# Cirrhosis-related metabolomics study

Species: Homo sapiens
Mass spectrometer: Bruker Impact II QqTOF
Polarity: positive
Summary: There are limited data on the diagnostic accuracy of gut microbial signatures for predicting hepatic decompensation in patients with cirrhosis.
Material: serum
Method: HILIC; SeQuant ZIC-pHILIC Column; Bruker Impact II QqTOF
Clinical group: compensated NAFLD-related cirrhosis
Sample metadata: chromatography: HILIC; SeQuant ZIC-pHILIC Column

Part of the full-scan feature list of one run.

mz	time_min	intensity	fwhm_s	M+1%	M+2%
122.095	28.75	5.8e2	5	-	-
72.080	28.75	4.3e2	5	-	-
497.344	28.78	6.1e2	18	-	-
436.255	28.78	4.5e2	5	-	-
136.060	28.80	4.8e2	7	-	-
164.969	28.82	1.5e3	12	-	-
294.950	28.82	7.5e2	12	-	-
125.070	28.82	6.5e2	5	-	-
123.054	28.82	6.4e2	3	-	-
311.295	28.82	6.2e2	3	-	-
428.274	28.89	1.1e3	4	-	-
116.069	28.89	7.7e2	19	-	-
681.485	28.90	8.7e2	16	-	-
166.965	28.90	7.4e2	5	-	-
111.054	28.92	5.7e2	6	-	-
457.235	28.92	5.2e2	9	-	-
229.197	28.93	5.0e2	8	-	-
387.940	28.95	7.5e2	9	-	-
419.256	28.96	7.2e2	18	-	-
90.055	28.96	4.9e2	5	-	-
123.054	28.97	4.0e2	3	-	-
86.096	28.98	5.6e2	8	-	-
195.121	29.01	4.1e2	5	-	-
72.080	29.02	6.5e2	27	-	-
265.002	29.05	7.2e2	21	-	-
122.080	29.06	6.6e2	18	-	-
329.210	29.06	5.7e2	7	-	-
107.967	29.06	5.3e2	3	-	-
433.240	29.06	5.0e2	5	-	-
459.250	29.07	7.7e2	9	-	-
268.013	29.07	6.4e2	13	-	-
313.140	29.08	7.0e2	5	-	-
428.276	29.10	1.1e3	50	-	-
122.095	29.10	5.5e2	10	-	-
403.091	29.10	4.8e2	6	-	-
681.478	29.12	6.8e2	5	-	-
229.198	29.12	6.8e2	13	-	-
86.096	29.13	7.7e2	11	-	-
151.094	29.13	4.8e2	13	-	-
457.230	29.13	4.4e2	8	-	-
200.163	29.13	4.2e2	9	-	-
344.228	29.13	3.9e2	5	-	-
345.203	29.14	4.0e2	5	-	-
417.239	29.16	6.9e2	22	-	-
433.235	29.17	8.3e2	36	-	-
268.011	29.19	5.5e2	5	-	-
103.111	29.20	7.8e2	35	-	-
628.373	29.22	5.0e2	4	-	-
524.371	29.23	8.5e2	80	-	-
104.071	29.25	5.9e2	8	-	-
200.163	29.25	4.4e2	13	-	-
128.081	29.25	4.8e2	4	-	-
329.210	29.25	4.3e2	3	-	-
403.091	29.27	5.0e2	8	-	-
268.015	29.28	3.9e2	4	-	-
125.070	29.30	6.8e2	22	-	-
417.240	29.30	5.4e2	7	-	-
311.291	29.30	5.0e2	5	-	-
229.198	29.36	4.2e2	3	-	-
297.278	29.37	6.8e2	9	-	-
269.210	29.39	5.1e2	4	-	-
269.246	29.39	4.8e2	10	-	-
136.060	29.40	6.3e2	9	-	-
433.238	29.40	5.9e2	3	-	-
147.111	29.40	4.8e2	6	-	-
457.232	29.40	4.2e2	5	-	-
329.209	29.41	5.2e2	9	-	-
79.075	29.42	9.3e2	59	-	-
459.248	29.42	8.8e2	37	-	-
420.331	29.44	5.1e2	7	-	-
416.214	29.44	4.6e2	4	-	-
135.100	29.44	3.9e2	4	-	-
297.276	29.45	5.4e2	8	-	-
90.055	29.46	6.5e2	17	-	-
681.489	29.48	7.7e2	9	-	-
403.090	29.50	4.7e2	7	-	-
172.129	29.50	4.0e2	4	-	-
283.225	29.52	5.3e2	3	-	-
297.280	29.53	7.0e2	8	-	-
403.090	29.53	4.7e2	7	-	-
195.123	29.56	5.6e2	5	-	-
433.236	29.57	7.8e2	54	-	-
107.966	29.58	6.8e2	4	-	-
151.094	29.59	5.3e2	17	-	-
114.091	29.59	6.3e2	6	-	-
84.080	29.61	4.4e2	5	-	-
454.292	29.62	7.0e2	28	-	-
200.163	29.62	5.9e2	5	-	-
212.093	29.62	4.1e2	4	-	-
433.233	29.65	5.7e2	5	-	-
125.070	29.66	7.8e2	20	-	-
497.342	29.66	7.1e2	80	-	-
294.950	29.67	1.0e3	34	-	-
128.080	29.67	5.6e2	16	-	-
329.210	29.68	6.6e2	20	-	-
111.055	29.71	6.1e2	10	-	-
121.122	29.76	8.9e2	8	-	-
522.949	29.76	7.5e2	94	-	-
297.242	29.78	8.1e2	14	-	-
200.163	29.80	7.1e2	8	-	-
272.968	29.80	2.3e3	97	-	-
103.111	29.81	6.9e2	34	-	-
268.012	29.82	7.2e2	37	-	-
229.197	29.84	6.9e2	6	-	-
524.369	29.86	8.4e2	31	-	-
123.054	29.86	5.5e2	3	-	-
241.215	29.86	4.5e2	7	-	-
102.127	29.86	5.6e2	7	-	-
255.230	29.88	6.3e2	19	-	-
283.262	29.89	9.4e2	49	-	-
496.339	29.90	2.0e3	92	-	-
136.060	29.93	6.7e2	6	-	-
454.294	29.93	5.6e2	6	-	-
89.059	29.97	4.9e2	11	-	-
212.093	29.97	4.2e2	7	-	-
459.250	29.97	4.8e2	7	-	-
325.313	30.00	6.7e2	9	-	-
437.268	30.00	6.4e2	13	-	-
123.054	30.00	4.6e2	12	-	-
255.195	30.02	6.6e2	10	-	-
147.111	30.02	4.6e2	4	-	-
213.182	30.02	4.2e2	3	-	-
329.211	30.03	8.0e2	40	-	-
393.240	30.03	6.6e2	9	-	-
241.214	30.03	3.8e2	8	-	-
79.075	30.04	4.8e2	8	-	-
211.166	30.04	4.4e2	9	-	-
663.454	30.06	6.9e2	72	-	-
433.242	30.06	6.0e2	5	-	-
241.177	30.08	5.8e2	5	-	-
269.210	30.10	7.2e2	31	-	-
212.093	30.10	5.3e2	5	-	-
403.092	30.10	5.3e2	5	-	-
435.250	30.14	9.6e2	26	-	-
416.215	30.15	7.7e2	41	-	-
268.012	30.15	6.6e2	18	-	-
315.230	30.16	8.6e2	11	-	-
141.112	30.16	4.8e2	8	-	-
432.278	30.18	4.8e2	5	-	-
251.986	30.20	4.3e2	10	-	-
123.054	30.20	6.0e2	15	-	-
163.073	30.20	5.7e2	10	-	-
325.273	30.23	5.7e2	9	-	-
459.249	30.24	6.8e2	21	-	-
345.204	30.24	5.6e2	16	-	-
114.091	30.27	8.2e2	11	-	-
205.085	30.27	5.2e2	10	-	-
128.080	30.27	5.1e2	13	-	-
314.267	30.30	7.0e2	12	-	-
172.131	30.31	6.1e2	26	-	-
524.370	30.33	7.3e2	20	-	-
147.111	30.33	6.3e2	18	-	-
681.484	30.35	1.1e3	42	-	-
199.095	30.35	5.6e2	11	-	-
191.162	30.37	1.9e3	86	-	-
216.121	30.37	4.9e2	5	-	-
171.099	30.37	4.4e2	7	-	-
433.240	30.38	7.6e2	18	-	-
283.226	30.38	6.3e2	17	-	-
144.980	30.40	5.8e2	14	-	-
269.210	30.40	1.0e3	26	-	-
163.131	30.40	5.9e2	15	-	-
411.250	30.41	6.2e2	18	-	-
213.147	30.41	4.7e2	6	-	-
91.054	30.42	6.3e2	16	-	-
628.377	30.42	4.4e2	6	-	-
135.100	30.46	7.6e2	49	-	-
200.163	30.46	6.4e2	12	-	-
286.237	30.46	5.8e2	7	-	-
664.457	30.46	4.6e2	9	-	-
152.080	30.48	5.2e2	9	-	-
241.181	30.48	4.2e2	3	-	-
147.111	30.50	5.0e2	6	-	-
144.100	30.52	6.5e2	15	-	-
281.248	30.52	4.6e2	9	-	-
117.102	30.53	6.8e2	36	-	-
388.255	30.53	6.1e2	19	-	-
432.281	30.53	6.0e2	16	-	-
145.132	30.53	5.4e2	19	-	-
128.080	30.55	6.4e2	9	-	-
163.073	30.55	5.8e2	15	-	-
211.168	30.56	5.4e2	10	-	-
428.276	30.56	4.6e2	6	-	-
205.084	30.57	6.8e2	16	-	-
339.326	30.57	6.1e2	14	-	-
420.330	30.57	6.0e2	10	-	-
433.238	30.57	4.8e2	7	-	-
241.002	30.59	1.7e3	88	-	-
325.309	30.59	1.1e3	38	-	-
251.988	30.61	7.1e2	8	-	-
115.086	30.61	4.8e2	7	-	-
344.229	30.63	6.7e2	5	-	-
121.965	30.63	6.2e2	12	-	-
241.215	30.63	6.1e2	24	-	-
141.112	30.63	5.9e2	19	-	-
286.237	30.64	5.7e2	12	-	-
435.252	30.64	5.5e2	8	-	-
314.269	30.64	5.4e2	19	-	-
113.059	30.67	4.7e2	5	-	-
115.111	30.70	1.1e3	34	-	-
146.079	30.70	5.3e2	14	-	-
255.195	30.70	7.8e2	29	-	-
561.309	30.70	4.5e2	7	-	-
109.076	30.71	4.0e2	13	-	-
325.274	30.73	5.7e2	29	-	-
185.152	30.73	4.7e2	16	-	-
244.189	30.73	4.5e2	12	-	-
141.112	30.75	8.9e2	31	-	-
696.925	30.77	8.2e2	14	-	-
200.163	30.77	5.8e2	8	-	-
328.283	30.77	4.4e2	11	-	-
144.980	30.79	8.0e2	32	-	-
144.100	30.79	7.2e2	67	-	-
115.086	30.79	5.4e2	8	-	-
147.111	30.79	4.4e2	5	-	-
628.373	30.79	4.2e2	7	-	-
163.131	30.81	4.1e2	6	-	-
313.143	30.83	1.2e3	51	-	-
345.204	30.83	7.2e2	15	-	-
216.123	30.85	5.0e2	16	-	-
251.986	30.86	5.2e2	6	-	-
227.199	30.86	4.8e2	8	-	-
368.068	30.86	5.0e2	8	-	-
663.448	30.90	8.7e2	6	-	-
73.064	30.90	5.5e2	13	-	-
241.215	30.91	7.2e2	29	-	-
435.251	30.91	5.6e2	5	-	-
347.196	30.91	4.5e2	8	-	-
311.294	30.94	1.3e3	34	-	-
723.934	30.94	6.9e2	33	-	-
561.311	30.94	4.3e2	7	-	-
298.280	30.94	3.9e2	8	-	-
420.331	30.94	8.8e2	25	-	-
163.130	30.97	4.1e2	5	-	-
172.132	30.98	7.5e2	30	-	-
167.104	30.98	4.7e2	5	-	-
124.086	30.99	7.2e2	26	-	-
281.247	30.99	5.1e2	11	-	-
345.205	30.99	5.0e2	5	-	-
109.075	31.04	5.4e2	19	-	-
200.163	31.05	8.4e2	16	-	-
145.132	31.05	7.1e2	21	-	-
311.197	31.05	6.1e2	11	-	-
325.273	31.05	4.4e2	10	-	-
255.230	31.05	8.3e2	74	-	-
210.084	31.05	6.9e2	15	-	-
147.111	31.05	5.7e2	13	-	-
269.248	31.09	8.5e2	11	-	-
229.197	31.09	5.4e2	18	-	-
411.251	31.09	4.7e2	5	-	-
110.059	31.10	5.4e2	6	-	-
150.090	31.12	1.6e3	45	-	-
91.054	31.12	6.4e2	18	-	-
345.203	31.12	4.3e2	4	-	-
432.238	31.13	1.9e3	74	-	-
102.127	31.13	7.0e2	24	-	-
128.070	31.15	5.7e2	21	-	-
300.252	31.15	4.5e2	15	-	-
282.100	31.16	8.6e2	60	-	-
388.253	31.16	5.8e2	13	-	-
696.926	31.19	8.0e2	63	-	-
239.146	31.19	7.3e2	15	-	-
364.045	31.19	5.0e2	10	-	-
251.988	31.19	4.7e2	18	-	-
251.185	31.20	6.4e2	8	-	-
227.199	31.20	4.5e2	10	-	-
137.069	31.21	5.2e2	6	-	-
325.310	31.24	1.2e3	95	-	-
269.209	31.24	9.4e2	15	-	-
344.228	31.24	5.7e2	40	-	-
91.054	31.26	6.1e2	9	-	-
723.931	31.27	5.1e2	6	-	-
328.287	31.27	3.3e2	7	-	-
255.194	31.28	8.3e2	62	-	-
241.178	31.28	6.7e2	52	-	-
339.342	31.30	6.3e2	4	-	-
115.069	31.30	6.2e2	14	-	-
244.190	31.31	4.7e2	5	-	-
435.249	31.31	4.6e2	7	-	-
283.226	31.33	8.9e2	64	-	-
113.059	31.33	6.3e2	16	-	-
155.104	31.33	5.7e2	22	-	-
199.094	31.33	5.3e2	17	-	-
313.275	31.33	4.2e2	5	-	-
311.294	31.34	1.5e3	81	-	-
339.325	31.34	9.0e2	38	-	-
211.167	31.35	5.5e2	20	-	-
205.084	31.36	6.9e2	43	-	-
300.254	31.36	6.2e2	10	-	-
314.268	31.37	7.6e2	88	-	-
393.240	31.37	5.8e2	36	-	-
403.092	31.38	1.3e3	90	-	-
432.277	31.38	6.3e2	13	-	-
345.208	31.38	6.3e2	16	-	-
89.059	31.38	6.0e2	23	-	-
110.059	31.38	6.0e2	8	-	-
227.165	31.38	5.3e2	9	-	-
295.262	31.38	4.7e2	5	-	-
146.079	31.40	7.8e2	48	-	-
73.064	31.40	6.3e2	4	-	-
213.147	31.40	6.3e2	58	-	-
476.307	31.40	4.6e2	10	-	-
153.065	31.40	4.4e2	12	-	-
681.483	31.41	1.3e3	105	-	-
109.076	31.41	6.5e2	18	-	-
347.194	31.41	5.9e2	3	-	-
340.035	31.41	5.7e2	21	-	-
154.059	31.41	5.7e2	25	-	-
229.197	31.41	4.8e2	14	-	-
133.104	31.42	4.8e2	9	-	-
433.241	31.44	7.3e2	82	-	-
311.257	31.44	7.1e2	23	-	-
663.455	31.45	9.2e2	95	-	-
475.140	31.47	4.7e2	10	-	-
212.092	31.49	1.0e3	14	-	-
113.059	31.49	4.6e2	4	-	-
210.086	31.50	7.0e2	20	-	-
115.086	31.50	6.3e2	12	-	-
281.246	31.50	5.6e2	24	-	-
452.277	31.50	5.5e2	29	-	-
428.273	31.50	5.0e2	8	-	-
286.236	31.51	5.0e2	37	-	-
368.065	31.51	4.9e2	11	-	-
420.326	31.52	6.1e2	13	-	-
241.215	31.54	6.4e2	32	-	-
251.987	31.54	5.7e2	20	-	-
311.258	31.54	5.6e2	30	-	-
199.167	31.58	3.8e2	7	-	-
119.087	31.58	5.6e2	12	-	-
155.104	31.58	4.0e2	6	-	-
345.204	31.60	7.3e2	14	-	-
315.231	31.62	8.6e2	34	-	-
300.255	31.62	5.7e2	13	-	-
152.079	31.62	5.3e2	20	-	-
269.210	31.66	1.0e3	113	-	-
297.242	31.66	9.7e2	102	-	-
171.100	31.66	6.4e2	45	-	-
113.059	31.67	6.8e2	16	-	-
110.060	31.67	6.6e2	20	-	-
364.047	31.67	4.0e2	10	-	-
109.075	31.68	6.9e2	19	-	-
211.167	31.68	6.8e2	24	-	-
163.130	31.68	6.4e2	10	-	-
376.342	31.68	4.1e2	7	-	-
300.203	31.70	4.6e2	8	-	-
153.063	31.70	4.1e2	9	-	-
682.487	31.71	5.0e2	5	-	-
244.189	31.71	5.0e2	13	-	-
172.131	31.72	7.1e2	63	-	-
137.069	31.72	5.9e2	10	-	-
347.196	31.74	6.0e2	33	-	-
437.269	31.74	4.4e2	7	-	-
428.274	31.74	5.3e2	5	-	-
561.312	31.74	4.4e2	15	-	-
723.944	31.75	5.2e2	13	-	-
315.233	31.77	1.0e3	15	-	-
135.100	31.77	8.2e2	76	-	-
328.284	31.77	6.3e2	24	-	-
227.167	31.77	5.8e2	8	-	-
155.106	31.77	5.2e2	11	-	-
345.206	31.79	5.9e2	15	-	-
227.163	31.79	5.8e2	9	-	-
325.274	31.79	5.7e2	28	-	-
238.073	31.81	5.1e2	5	-	-
419.316	31.81	4.7e2	6	-	-
199.095	31.82	6.2e2	7	-	-
452.279	31.82	5.4e2	13	-	-
115.086	31.82	5.3e2	10	-	-
353.342	31.84	4.4e2	11	-	-
281.246	31.85	5.4e2	12	-	-
73.064	31.85	5.4e2	7	-	-
393.241	31.85	5.1e2	9	-	-
340.034	31.88	5.2e2	20	-	-
128.070	31.88	7.3e2	12	-	-
664.458	31.88	6.6e2	61	-	-
286.239	31.93	4.3e2	12	-	-
385.081	31.94	5.4e2	8	-	-
199.094	31.94	4.9e2	12	-	-
313.272	31.96	7.3e2	24	-	-
144.100	31.98	6.3e2	14	-	-
339.325	31.99	6.3e2	26	-	-
141.090	31.99	4.3e2	6	-	-
359.315	32.02	1.2e3	40	-	-
344.227	32.02	8.0e2	38	-	-
73.065	32.02	6.6e2	19	-	-
696.925	32.07	7.0e2	81	-	-
328.282	32.07	5.1e2	9	-	-
283.225	32.07	7.2e2	15	-	-
155.104	32.07	6.2e2	19	-	-
211.168	32.07	6.0e2	19	-	-
183.136	32.07	5.4e2	5	-	-
115.085	32.07	5.3e2	8	-	-
368.067	32.07	5.1e2	23	-	-
628.375	32.09	7.0e2	77	-	-
163.131	32.11	5.3e2	21	-	-
163.073	32.11	4.7e2	7	-	-
328.322	32.11	3.9e2	6	-	-
251.185	32.12	6.0e2	15	-	-
110.059	32.13	6.1e2	7	-	-
452.277	32.13	5.7e2	7	-	-
